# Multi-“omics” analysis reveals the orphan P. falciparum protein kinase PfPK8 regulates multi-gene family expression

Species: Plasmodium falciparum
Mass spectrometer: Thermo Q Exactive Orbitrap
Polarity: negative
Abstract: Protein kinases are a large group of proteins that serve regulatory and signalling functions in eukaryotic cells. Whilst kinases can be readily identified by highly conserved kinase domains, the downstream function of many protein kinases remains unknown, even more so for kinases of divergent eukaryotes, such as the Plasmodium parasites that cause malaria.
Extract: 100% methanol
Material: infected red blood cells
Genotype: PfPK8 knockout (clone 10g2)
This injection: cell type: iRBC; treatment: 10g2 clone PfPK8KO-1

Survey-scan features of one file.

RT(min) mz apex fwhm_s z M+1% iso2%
15.80 764.969 1.4e5 10 - - -
15.80 1031.431 1.3e5 6 - - -
15.80 140.032 1.1e5 6 - - -
15.80 416.190 8.7e4 11 - - -
15.80 1193.976 8.5e4 7 - - -
15.80 1003.965 8.3e4 7 - - -
15.80 905.990 8.1e4 6 - - -
15.80 1172.452 8.0e4 4 - - -
15.80 237.998 7.9e4 14 - - -
15.80 237.963 7.7e4 14 - - -
15.80 754.439 7.4e4 7 - - -
15.80 873.938 7.3e4 8 - - -
15.80 623.951 7.1e4 5 - - -
15.80 422.051 6.9e4 7 - - -
15.80 803.427 6.4e4 8 - - -
15.80 266.968 5.6e4 11 - - -
15.80 645.472 5.6e4 9 - - -
15.80 944.448 5.4e4 4 - - -
15.82 759.024 2.9e5 9 1 15 -
15.82 694.460 1.4e5 8 - - -
15.82 520.027 1.4e5 8 - - -
15.82 900.043 1.4e5 7 - - -
15.82 786.490 1.3e5 5 - - -
15.82 661.047 1.1e5 8 - - -
15.82 835.479 1.0e5 8 - - -
15.82 737.503 7.7e4 5 - - -
15.82 1025.484 6.4e4 8 - - -
15.82 170.022 6.3e4 9 - - -
15.82 1041.062 5.0e4 6 - - -
15.82 802.066 4.9e4 6 - - -
15.84 998.021 1.6e5 8 - - -
15.84 852.416 5.5e4 8 - - -
15.84 922.925 5.1e4 12 - - -
15.85 140.028 2.0e5 11 - - -
15.85 112.997 1.0e5 5 - - -
15.85 835.937 8.2e4 12 - - -
15.85 303.013 7.5e4 9 - - -
15.85 172.559 7.2e4 9 - - -
15.85 858.003 6.1e4 7 - - -
15.85 143.071 5.4e4 611 - - -
15.85 781.003 5.2e4 6 - - -
15.87 334.126 1.1e5 12 - - -
15.87 328.115 1.1e5 12 - - -
15.87 400.990 8.8e4 11 - - -
15.87 396.200 7.8e4 16 - - -
15.87 976.958 7.4e4 10 - - -
15.87 878.980 6.4e4 8 - - -
15.88 596.943 1.1e5 13 - - -
15.88 498.967 9.4e4 11 - - -
15.88 737.960 8.3e4 10 - - -
15.88 432.103 6.4e4 9 - - -
15.88 91.022 5.4e4 98 - - -
15.90 444.103 2.2e5 11 1 17 -
15.90 694.919 1.5e5 16 - - -
15.90 339.179 1.3e5 19 1 20 -
15.90 360.117 1.0e5 13 - - -
15.90 933.915 6.5e4 14 - - -
15.90 297.955 5.9e4 10 - - -
15.92 357.949 2.1e5 14 - - -
15.92 259.971 2.0e5 16 - - -
15.92 96.964 1.4e5 7 - - -
15.92 140.001 1.1e5 8 - - -
15.92 792.894 1.0e5 12 - - -
15.92 161.994 5.0e4 14 - - -
15.93 455.926 1.7e5 15 - - -
15.93 553.901 8.8e4 14 - - -
15.93 367.064 5.8e4 14 - - -
15.95 430.052 6.4e4 9 - - -
15.95 804.046 5.0e4 9 - - -
15.97 412.884 2.8e5 12 - - -
15.97 254.914 2.0e5 34 - - -
15.97 232.903 6.5e4 58 - - -
15.98 282.021 3.0e5 12 2 24 -
15.98 112.994 2.2e5 8 - - -
15.98 663.029 2.0e5 8 1 19 -
15.98 472.169 1.6e5 17 1 23 -
15.98 404.054 9.5e4 52 - - -
15.98 510.859 8.9e4 10 - - -
15.98 454.977 6.9e4 8 - - -
15.98 587.030 6.3e4 11 - - -
15.98 761.006 5.9e4 7 - - -
15.98 579.073 5.7e4 6 - - -
15.98 428.856 5.7e4 13 - - -
15.98 330.880 5.4e4 20 - - -
16.00 203.068 3.5e5 13 1 10 -
16.00 216.928 3.2e5 62 - - -
16.00 484.987 1.9e5 9 - - -
16.00 252.039 1.2e5 64 - - -
16.00 96.978 9.9e4 12 - - -
16.00 198.918 9.9e4 36 - - -
16.00 129.092 8.0e4 388 - - -
16.00 782.983 7.6e4 9 - - -
16.00 308.058 6.8e4 65 - - -
16.02 685.008 1.1e5 10 1 20 -
16.02 408.992 5.5e4 10 - - -
16.03 564.954 9.4e4 8 - - -
16.03 155.066 5.3e4 64 - - -
16.05 152.986 1.0e5 17 - - -
16.05 194.928 6.7e4 12 - - -
16.05 388.184 5.4e4 15 - - -
16.07 317.147 9.7e4 12 - - -
16.08 684.050 6.9e4 12 - - -
16.10 641.007 2.9e5 12 - - -
16.10 738.984 2.8e5 13 1 13 4
16.10 317.098 2.2e5 12 1 15 -
16.10 500.972 1.6e5 11 1 14 -
16.10 565.011 1.4e5 12 - - -
16.10 836.961 7.9e4 12 - - -
16.10 782.027 6.3e4 13 - - -
16.12 543.030 5.1e5 13 1 13 4
16.12 505.989 4.2e5 24 1 14 -
16.12 662.985 1.9e5 13 1 20 -
16.12 467.035 1.5e5 12 - - -
16.12 415.076 1.3e5 13 1 10 -
16.12 891.115 9.3e4 9 1 38 -
16.12 728.040 6.9e4 9 - - -
16.12 401.938 6.2e4 14 - - -
16.14 630.063 1.3e5 9 - - -
16.14 989.093 7.3e4 9 1 29 -
16.15 336.994 2.1e5 13 1 10 12
16.15 379.955 1.4e5 11 - - -
16.15 198.054 1.3e5 12 - - -
16.15 369.011 7.9e4 9 - - -
16.15 527.958 7.1e4 23 - - -
16.15 760.961 6.0e4 14 - - -
16.17 445.119 9.3e4 13 - - -
16.17 205.984 6.4e4 12 - - -
16.20 303.961 7.6e4 14 - - -
16.20 833.178 6.6e4 10 1 30 -
16.20 458.153 5.9e4 16 - - -
16.23 500.237 4.1e5 12 1 25 -
16.25 583.071 1.6e5 12 1 19 -
16.25 507.077 7.4e4 12 - - -
16.25 605.053 7.3e4 10 - - -
16.27 485.095 1.8e5 12 - - -
16.27 287.029 9.5e4 10 - - -
16.27 409.100 9.2e4 12 - - -
16.27 598.213 8.8e4 12 1 32 -
16.27 211.034 5.8e4 9 - - -
16.28 263.041 1.3e5 11 1 16 -
16.28 309.012 6.4e4 9 - - -
16.28 145.062 6.1e4 12 - - -
16.30 538.109 8.2e4 12 1 23 -
16.30 380.134 8.2e4 24 - - -
16.30 170.023 8.0e4 13 - - -
16.30 282.108 6.6e4 12 - - -
16.32 440.133 2.9e5 14 1 27 -
16.32 456.080 5.3e4 10 - - -
16.33 358.103 3.2e5 11 1 14 -
16.33 282.157 3.2e5 29 1 15 -
16.33 242.115 2.0e5 12 1 9 -
16.33 273.015 1.8e5 13 - - -
16.33 219.563 1.2e5 13 - - -
16.33 374.169 9.1e4 11 - - -
16.33 370.991 6.6e4 11 - - -
16.33 351.080 6.3e4 8 - - -
16.33 380.085 5.8e4 11 - - -
16.33 627.373 5.0e4 11 1 37 -
16.35 112.977 2.0e5 29 - - -
16.35 294.996 6.3e4 10 - - -
16.37 112.996 1.0e5 6 - - -
16.37 88.040 7.2e4 69 - - -
16.37 485.135 5.4e4 12 - - -
16.39 197.018 5.0e4 11 - - -
16.40 401.061 2.5e5 14 1 17 -
16.40 690.259 7.9e4 13 1 35 -
16.40 307.080 5.9e4 67 - - -
16.42 460.028 4.0e5 12 1 13 -
16.42 94.980 2.8e5 293 - - -
16.42 558.004 9.0e4 12 - - -
16.42 180.522 7.0e4 11 - - -
16.42 579.986 5.5e4 13 - - -
16.43 134.047 4.1e5 18 1 6 -
16.43 319.044 2.6e5 14 1 12 -
16.43 89.024 2.3e5 9 - - -
16.43 384.033 1.1e5 13 - - -
16.43 482.010 1.0e5 12 - - -
16.43 285.073 7.4e4 11 - - -
16.43 417.021 7.0e4 15 - - -
16.43 361.030 5.5e4 9 - - -
16.43 296.083 5.4e4 16 - - -
16.47 397.130 3.4e5 18 1 21 -
16.47 394.060 1.1e5 16 - - -
16.47 259.141 8.4e4 14 - - -
16.47 620.018 5.7e4 13 - - -
16.48 275.089 4.5e5 12 1 13 -
16.48 439.097 2.5e5 12 1 16 12
16.48 840.046 2.5e5 12 1 27 12
16.48 373.066 6.7e4 12 - - -
16.48 862.027 5.8e4 12 1 28 -
16.48 148.044 5.5e4 15 - - -
16.50 764.050 5.5e4 12 1 35 -
16.52 309.507 1.1e5 13 2 22 -
16.52 178.051 1.0e5 14 - - -
16.52 367.066 5.7e4 13 - - -
16.52 537.073 5.5e4 13 - - -
16.52 269.088 5.4e4 14 - - -
16.54 330.108 8.7e4 15 - - -
16.54 359.051 5.0e4 13 - - -
16.55 470.118 2.7e5 13 1 20 -
16.55 394.124 7.9e4 12 - - -
16.55 492.102 5.9e4 13 - - -
16.55 568.095 5.4e4 14 - - -
16.55 259.051 5.1e4 7 - - -
16.57 185.567 7.4e4 12 - - -
16.57 243.063 7.0e4 9 - - -
16.57 632.173 6.5e4 13 1 29 -
16.58 232.130 4.6e5 16 1 11 -
16.58 282.964 1.2e5 14 - - -
16.58 519.052 8.6e4 9 - - -
16.60 323.147 1.2e5 12 1 15 -
16.60 378.983 1.0e5 12 - - -
16.60 445.016 1.0e5 9 - - -
16.60 454.977 8.5e4 12 - - -
16.60 476.958 6.3e4 13 - - -
16.60 370.979 6.0e4 10 - - -
16.60 206.968 5.5e4 13 - - -
16.62 302.147 8.8e4 11 - - -
16.62 289.116 7.1e4 12 - - -
16.65 88.988 9.7e4 14 - - -
16.65 289.068 9.3e4 12 - - -
16.65 375.152 8.5e4 11 - - -
16.67 149.009 3.7e5 49 - - -
16.67 338.990 2.5e5 11 1 9 -
16.67 112.977 2.1e5 7 - - -
16.67 112.996 1.3e5 8 - - -
16.67 118.952 1.1e5 66 - - -
16.67 136.962 8.0e4 67 - - -
16.68 402.011 1.5e5 13 - - -
16.68 180.952 8.4e4 69 - - -
16.68 349.054 5.4e4 24 - - -
16.70 514.328 1.7e5 75 - - -
16.70 300.097 8.7e4 16 - - -
16.70 360.972 6.1e4 11 - - -
16.72 274.141 3.7e5 23 1 13 -
16.72 304.079 1.4e5 13 - - -
16.72 262.994 8.0e4 11 - - -
16.72 375.116 7.0e4 19 - - -
16.72 487.306 5.6e4 48 - - -
16.73 158.944 7.1e4 35 - - -
16.77 275.018 4.3e5 13 1 7 -
16.77 288.084 9.8e4 18 1 17 -
16.77 136.950 8.3e4 65 - - -
16.77 147.030 5.8e4 98 - - -
16.79 523.056 2.7e5 12 1 24 12
16.79 318.095 1.4e5 13 1 15 -
16.79 744.084 8.4e4 15 1 30 -
16.80 436.039 1.3e5 11 1 11 -
16.80 447.063 9.4e4 12 1 26 -
16.80 458.025 6.6e4 12 - - -
16.80 370.055 6.6e4 11 - - -
16.82 598.211 6.2e4 14 1 32 -
16.82 545.038 6.1e4 13 - - -
16.84 360.049 1.1e5 13 - - -
16.85 112.976 2.0e5 7 - - -
16.85 88.988 1.4e5 14 - - -
16.85 112.999 6.0e4 7 - - -
16.87 89.024 2.3e5 21 - - -
16.87 236.024 1.4e5 11 - - -
16.89 275.089 4.3e5 11 1 11 -
16.90 243.062 2.3e5 11 - - -
16.90 134.865 5.4e4 60 - - -
16.90 132.868 4.9e4 44 - - -
16.94 98.956 9.5e4 7 - - -
16.94 229.083 7.5e4 13 - - -
16.94 521.103 5.3e4 11 - - -
16.96 277.035 2.1e5 11 1 11 14
16.96 359.040 2.0e5 13 - - -
16.96 201.038 1.2e5 11 - - -
16.96 299.016 1.2e5 13 - - -
16.96 283.055 7.3e4 16 - - -
16.96 263.039 7.1e4 12 - - -
16.96 219.036 6.3e4 14 - - -
16.97 281.005 1.0e5 12 - - -
16.97 378.982 8.8e4 7 - - -
16.97 161.046 8.7e4 15 - - -
16.97 777.469 8.2e4 42 1 31 -
16.97 526.173 7.3e4 12 - - -
16.97 334.089 5.2e4 13 - - -
16.97 476.954 5.1e4 11 - - -
16.99 98.956 1.3e5 6 - - -
16.99 483.203 1.1e5 39 - - -
16.99 469.186 8.7e4 20 - - -
16.99 519.052 8.0e4 8 - - -
16.99 277.022 5.2e4 9 - - -
17.00 507.087 1.0e5 8 1 22 -
17.00 282.952 6.9e4 17 - - -
17.00 166.023 6.3e4 245 - - -
17.02 269.039 1.4e5 12 - - -
17.04 112.996 1.1e5 12 - - -
17.05 112.975 8.3e4 5 - - -
17.05 361.100 6.9e4 14 - - -
17.05 112.999 4.9e4 8 - - -
17.07 217.119 2.8e5 12 - - -
17.09 89.024 2.2e5 22 - - -
17.09 393.109 1.3e5 12 1 22 -
17.09 98.956 1.0e5 4 - - -
17.09 304.079 9.6e4 13 - - -
17.10 112.977 1.7e5 20 - - -
17.12 655.107 6.7e4 16 - - -
17.12 851.053 6.1e4 18 - - -
17.14 649.099 1.2e5 13 1 34 22
17.15 633.126 4.6e5 14 1 31 14
17.15 731.098 3.6e5 14 1 30 -
17.15 829.071 1.5e5 15 1 37 29
17.15 807.090 1.2e5 13 1 31 29
17.15 747.070 8.2e4 16 1 34 25
17.15 112.972 5.9e4 5 - - -
17.17 264.942 2.9e5 12 - - -
17.17 88.988 1.4e5 16 - - -
17.20 733.095 7.5e4 14 - - -
17.20 588.076 7.4e4 13 1 23 -
17.22 753.078 8.8e4 16 - - -
17.25 98.967 6.9e4 46 - - -
17.25 554.124 6.7e4 10 - - -
17.27 541.325 5.4e4 12 - - -
17.30 275.018 7.4e4 14 - - -
17.30 314.895 6.4e4 39 - - -
17.30 341.039 5.1e4 10 - - -
17.32 158.944 6.4e4 14 - - -
17.32 152.927 6.3e4 19 - - -
17.34 112.979 1.1e5 7 - - -
17.34 475.123 5.7e4 11 - - -
17.36 186.965 5.5e4 16 - - -
17.37 173.009 4.3e5 13 1 6 -
17.37 482.961 1.5e5 35 1 14 -
17.39 129.019 1.2e5 15 - - -
17.41 88.988 2.7e5 15 1 3 -
17.41 112.974 1.0e5 8 - - -
17.41 404.044 7.3e4 61 - - -
17.41 90.971 5.9e4 82 - - -
17.42 216.919 3.2e5 119 - - -
17.42 98.956 2.5e5 6 - - -
17.46 238.891 9.6e4 20 - - -
17.46 180.943 7.2e4 22 - - -
17.47 89.024 2.2e5 38 - - -
17.47 112.977 2.1e5 18 - - -
17.47 96.954 1.3e5 10 - - -
17.47 112.999 6.2e4 28 - - -
17.49 336.858 2.4e5 14 - - -
17.49 194.956 5.1e4 12 - - -
17.51 314.878 3.9e5 12 - - -
17.51 290.968 3.2e5 13 1 7 -
17.51 388.935 2.3e5 9 1 4 -
17.51 218.905 2.1e5 15 - - -
17.51 138.971 2.0e5 14 - - -
17.51 434.827 1.0e5 11 - - -
17.51 292.894 7.0e4 9 - - -
17.51 472.783 5.5e4 16 - - -
17.52 195.926 1.7e5 11 - - -
17.52 352.832 9.0e4 15 - - -
17.52 154.966 8.7e4 64 - - -
17.52 176.917 8.7e4 11 - - -
17.52 330.843 7.3e4 11 - - -
17.52 450.799 7.1e4 11 - - -
17.52 97.959 6.0e4 15 - - -
17.52 406.016 5.6e4 12 - - -
17.54 196.932 2.1e5 12 - - -
17.54 136.940 1.3e5 35 - - -
17.54 352.833 9.3e4 15 - - -
17.54 174.938 8.7e4 23 - - -
17.54 456.808 7.1e4 13 - - -
17.54 316.874 5.2e4 12 - - -
17.54 234.880 5.2e4 14 - - -
17.56 232.884 3.7e5 16 - - -
17.56 412.842 1.2e5 11 1 8 31
17.56 330.851 9.4e4 10 - - -
17.56 308.047 8.4e4 23 - - -
17.56 194.898 5.4e4 8 - - -
17.57 134.916 1.3e5 31 - - -
17.57 96.967 1.2e5 16 - - -
17.57 152.918 8.2e4 45 - - -
17.57 194.903 7.0e4 6 - - -
17.59 158.082 6.0e4 616 - - -
17.64 345.215 1.7e5 14 1 16 -
17.65 191.043 7.9e4 13 - - -
17.67 288.987 2.8e5 12 1 10 -
17.67 571.980 5.4e4 11 - - -
17.69 88.988 1.7e5 6 - - -
17.69 474.012 1.4e5 11 - - -
17.69 111.009 1.4e5 16 - - -
17.69 452.029 1.3e5 11 1 18 8
17.69 212.990 5.3e4 14 - - -
17.69 176.527 5.1e4 11 - - -
17.71 310.968 9.6e4 12 - - -
17.71 213.001 9.3e4 14 - - -
17.71 231.000 5.4e4 10 - - -
17.72 164.072 5.8e4 407 - - -
17.74 87.008 6.5e4 17 - - -
17.75 376.044 1.5e5 12 1 13 -
17.77 112.992 1.5e5 27 - - -
17.77 191.001 1.0e5 11 - - -
17.79 702.040 7.4e4 12 - - -
17.82 604.070 5.0e5 12 1 19 6
17.82 203.104 3.1e5 11 1 9 -
17.84 112.994 2.2e5 16 - - -
17.84 317.147 9.7e4 13 1 17 -
17.84 98.967 7.5e4 47 - - -
17.84 314.895 5.9e4 50 - - -
17.84 225.086 5.4e4 10 - - -
